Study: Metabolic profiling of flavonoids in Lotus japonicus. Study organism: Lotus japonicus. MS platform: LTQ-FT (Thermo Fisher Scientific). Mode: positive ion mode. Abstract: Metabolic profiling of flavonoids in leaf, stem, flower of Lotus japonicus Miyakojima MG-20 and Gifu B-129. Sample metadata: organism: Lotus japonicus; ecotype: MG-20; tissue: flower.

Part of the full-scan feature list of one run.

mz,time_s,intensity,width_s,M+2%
1174.5055,2426,2.1e4,28,-
960.1248,2426,2.0e4,10,-
935.1651,2426,2.0e4,7,-
287.0549,2426,1.8e4,3,-
260.1135,2427,1.0e5,3,-
471.0897,2427,9.1e4,17,-
249.2059,2427,4.0e4,12,-
271.1878,2427,3.2e4,9,-
459.5957,2427,2.7e4,12,-
703.2777,2427,1.6e4,12,-
916.1815,2428,3.4e4,7,-
959.1214,2428,3.4e4,9,-
692.1315,2428,3.2e4,10,-
961.1172,2428,1.6e4,10,81
820.9807,2430,1.7e4,6,-
377.0409,2431,3.0e4,5,-
818.9603,2432,1.6e4,2,-
271.1877,2432,3.3e4,4,-
266.2323,2432,2.5e4,4,-
814.9701,2434,2.0e4,4,-
376.0380,2437,6.9e4,26,-
1125.6142,2440,8.7e4,5,-
1119.6822,2440,2.7e4,5,-
1140.6542,2440,4.0e4,27,-
1101.6550,2440,2.0e4,8,-
277.1404,2441,4.7e4,3,-
479.1182,2442,1.0e5,11,-
665.2815,2442,2.7e4,11,-
1140.6121,2444,3.8e4,4,-
1141.6544,2444,3.2e4,4,-
501.1001,2445,2.4e4,9,-
271.1878,2446,2.9e4,6,-
465.1019,2447,3.7e4,3,-
1267.6301,2449,2.3e4,12,-
266.2324,2450,3.5e4,21,-
271.1877,2451,4.0e4,5,-
787.2076,2451,2.6e4,7,-
378.0349,2452,6.4e4,9,-
1108.4851,2452,1.9e4,33,-
303.0495,2453,6.2e4,4,-
